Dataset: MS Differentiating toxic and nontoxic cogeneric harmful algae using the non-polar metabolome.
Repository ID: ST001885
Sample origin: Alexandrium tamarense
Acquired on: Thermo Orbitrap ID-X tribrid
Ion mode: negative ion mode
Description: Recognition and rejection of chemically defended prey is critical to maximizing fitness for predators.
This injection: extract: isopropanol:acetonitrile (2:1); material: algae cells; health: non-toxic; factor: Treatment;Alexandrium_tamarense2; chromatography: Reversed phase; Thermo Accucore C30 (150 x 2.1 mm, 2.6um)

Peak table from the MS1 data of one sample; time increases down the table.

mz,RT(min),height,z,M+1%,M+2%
777.589,2.87,1.4e5,-,-,-
1194.850,2.87,1.4e5,-,-,-
993.536,2.88,7.5e5,1,64,37
830.470,2.88,6.8e5,1,48,-
563.431,2.88,4.9e5,1,37,-
767.474,2.88,3.3e5,1,59,-
680.511,2.88,3.3e5,-,-,-
806.917,2.88,1.7e5,-,-,-
820.123,2.88,1.5e5,-,-,-
505.333,2.88,1.3e5,-,-,-
459.327,2.88,1.2e5,-,-,-
724.501,2.89,4.9e5,1,38,-
1726.043,2.89,3.9e5,-,-,-
767.475,2.89,2.6e5,-,-,-
868.486,2.89,2.4e5,-,-,-
1117.542,2.89,2.3e5,1,75,-
727.455,2.89,1.6e5,-,-,-
747.615,2.89,1.3e5,-,-,-
669.458,2.90,2.7e5,1,38,-
761.488,2.90,1.9e5,-,-,-
735.505,2.90,1.5e5,-,-,-
663.448,2.91,6.5e5,-,-,-
589.447,2.91,4.0e5,1,23,-
523.438,2.91,3.5e5,-,-,-
593.478,2.91,3.4e5,-,-,-
580.339,2.91,3.4e5,1,35,-
563.504,2.91,2.9e5,-,-,-
608.497,2.91,2.5e5,-,-,-
466.399,2.91,2.5e5,-,-,-
564.507,2.91,2.4e5,-,-,-
533.459,2.91,2.2e5,-,-,-
680.474,2.91,2.1e5,-,-,-
783.506,2.91,1.9e5,-,-,-
737.557,2.91,1.6e5,-,-,-
609.473,2.91,1.5e5,-,-,-
525.417,2.91,1.5e5,-,-,-
633.510,2.91,1.4e5,-,-,-
844.562,2.91,1.3e5,-,-,-
757.490,2.91,1.2e5,-,-,-
625.385,2.91,5.5e5,1,45,-
521.459,2.91,4.6e5,1,45,-
1027.564,2.91,4.2e5,1,59,-
861.593,2.91,3.4e5,-,-,-
566.487,2.91,3.1e5,-,-,-
637.386,2.91,2.9e5,-,-,-
662.464,2.91,2.4e5,-,-,-
483.406,2.91,2.2e5,-,-,-
482.430,2.91,1.9e5,-,-,-
1939.132,2.91,1.8e5,-,-,-
679.396,2.91,1.5e5,-,-,-
626.508,2.91,1.4e5,-,-,-
551.433,2.91,1.4e5,-,-,-
718.467,2.91,1.3e5,-,-,-
883.590,2.91,1.2e5,-,-,-
950.600,2.92,2.7e5,1,60,-
611.525,2.92,2.3e5,-,-,-
669.437,2.92,2.2e5,-,-,-
872.010,2.92,2.2e5,-,-,-
624.529,2.92,1.4e5,-,-,-
525.490,2.92,1.3e5,-,-,-
655.413,2.93,3.8e5,1,45,-
787.467,2.93,3.4e5,1,47,-
653.463,2.93,2.2e5,1,48,-
463.416,2.93,1.4e5,-,-,-
789.536,2.93,1.2e5,-,-,-
710.503,2.93,1.2e5,-,-,-
927.533,2.93,1.2e5,-,-,-
867.559,2.94,5.9e5,1,54,16
778.457,2.94,3.9e5,1,40,-
1047.552,2.94,2.7e5,1,58,-
689.500,2.94,2.4e5,-,-,-
732.467,2.94,1.9e5,1,57,-
881.575,2.94,1.6e5,-,-,-
637.505,2.94,1.4e5,-,-,-
649.505,2.94,1.4e5,-,-,-
823.569,2.95,7.5e5,1,48,17
158.975,2.95,7.1e5,-,-,-
664.479,2.95,6.6e5,1,54,-
654.450,2.95,2.1e5,-,-,-
547.474,2.95,1.9e5,1,40,-
712.501,2.95,1.6e5,-,-,-
560.398,2.95,1.5e5,-,-,-
462.359,2.96,4.5e5,1,35,-
467.448,2.96,3.2e5,-,-,-
577.483,2.96,3.1e5,-,-,-
426.367,2.96,2.7e5,-,-,-
1002.689,2.96,2.7e5,1,68,-
623.452,2.96,2.4e5,1,41,-
701.440,2.96,1.8e5,-,-,-
853.579,2.97,6.3e5,1,42,-
883.483,2.97,5.7e5,1,56,-
565.447,2.97,4.0e5,1,49,-
806.564,2.97,3.2e5,1,37,-
409.369,2.97,2.0e5,-,-,-
805.467,2.97,2.0e5,-,-,-
769.465,2.97,2.0e5,-,-,-
638.544,2.97,1.7e5,-,-,-
827.496,2.98,4.5e5,1,47,25
1609.993,2.98,3.7e5,1,73,44
1255.670,2.98,2.7e5,1,69,-
667.396,2.98,1.9e5,-,-,-
665.417,2.98,1.7e5,-,-,-
678.495,2.98,1.6e5,-,-,-
913.601,2.98,1.4e5,-,-,-
696.505,2.99,7.0e5,1,38,-
668.511,2.99,6.1e5,1,45,-
953.473,2.99,3.3e5,1,74,-
591.463,2.99,1.6e5,-,-,-
691.479,3.00,3.7e5,1,43,-
814.548,3.00,2.2e5,-,-,-
856.485,3.00,1.9e5,1,47,-
739.455,3.00,1.4e5,-,-,-
465.396,3.01,7.4e5,-,-,-
618.458,3.01,4.9e5,1,42,-
897.570,3.01,3.6e5,1,49,-
1824.076,3.01,2.8e5,1,101,69
172.830,3.01,1.5e5,-,-,-
905.471,3.01,1.3e5,-,-,-
1631.981,3.02,5.9e5,1,109,-
1732.013,3.02,4.2e5,1,141,98
170.833,3.02,2.2e5,-,-,-
695.510,3.02,2.0e5,1,44,-
589.447,3.02,2.0e5,-,-,-
793.490,3.02,1.4e5,1,53,-
843.437,3.02,1.3e5,1,47,61
828.518,3.02,1.2e5,-,-,-
851.495,3.03,6.6e5,1,55,19
741.495,3.03,4.4e5,1,61,-
940.513,3.03,3.5e5,1,29,-
173.435,3.03,3.2e5,-,-,-
197.808,3.03,3.1e5,-,-,-
195.811,3.03,2.6e5,-,-,-
651.484,3.03,2.3e5,1,35,-
539.506,3.03,2.2e5,-,-,-
835.501,3.03,1.8e5,-,-,-
199.805,3.03,1.6e5,-,-,-
825.549,3.03,1.5e5,-,-,-
629.455,3.03,1.4e5,-,-,-
1006.506,3.03,1.4e5,-,-,-
819.540,3.03,1.2e5,-,-,-
383.353,3.03,5.4e5,1,28,-
967.665,3.04,4.8e5,1,67,34
771.484,3.04,2.5e5,-,-,-
619.530,3.04,2.3e5,1,51,-
487.020,3.04,1.3e5,-,-,-
1051.255,3.04,1.3e5,-,-,-
702.443,3.04,1.2e5,-,-,-
931.689,3.05,2.9e5,-,-,-
821.493,3.05,2.3e5,2,79,-
881.509,3.05,1.3e5,-,-,-
846.574,3.06,3.6e5,1,65,-
929.548,3.06,1.3e5,-,-,-
259.002,3.06,1.2e5,-,-,-
764.436,3.07,5.9e5,1,46,39
837.585,3.07,1.9e5,1,68,-
750.514,3.07,1.4e5,1,43,-
802.548,3.07,1.3e5,-,-,-
781.478,3.08,6.1e5,1,37,-
1093.617,3.08,5.8e5,1,63,23
505.333,3.08,3.6e5,1,35,-
693.567,3.08,2.5e5,-,-,-
641.463,3.08,1.9e5,-,-,-
567.462,3.08,1.7e5,-,-,-
625.541,3.08,1.7e5,1,45,-
832.513,3.08,1.6e5,-,-,-
797.452,3.08,1.4e5,-,-,-
479.448,3.09,6.8e5,1,43,-
623.525,3.09,3.6e5,-,-,-
704.495,3.09,3.4e5,1,33,-
499.320,3.09,3.4e5,1,41,-
440.383,3.09,3.0e5,-,-,-
672.497,3.09,2.5e5,1,40,-
678.495,3.09,2.4e5,1,54,-
1688.097,3.09,2.4e5,-,-,-
702.472,3.09,2.2e5,1,40,-
497.422,3.09,2.1e5,-,-,-
715.456,3.09,1.9e5,1,48,-
681.567,3.09,1.8e5,-,-,-
502.355,3.09,1.7e5,-,-,-
1612.009,3.09,1.5e5,-,-,-
1687.091,3.09,1.4e5,-,-,-
384.190,3.09,1.4e5,-,-,-
792.473,3.09,1.4e5,-,-,-
159.975,3.09,1.4e5,-,-,-
650.500,3.09,1.2e5,-,-,-
816.481,3.10,5.2e5,1,56,-
855.595,3.10,4.1e5,1,63,-
605.397,3.10,3.6e5,1,35,27
791.511,3.10,2.9e5,-,-,-
612.430,3.10,1.9e5,-,-,-
619.436,3.10,1.3e5,1,51,-
669.404,3.11,7.5e5,1,39,-
1543.055,3.11,4.7e5,1,84,35
896.517,3.11,3.4e5,1,41,-
481.463,3.11,2.7e5,-,-,-
283.265,3.11,2.5e5,-,-,-
861.514,3.11,1.9e5,-,-,-
953.494,3.11,1.7e5,-,-,-
662.464,3.11,1.5e5,-,-,-
788.486,3.12,4.5e5,-,-,-
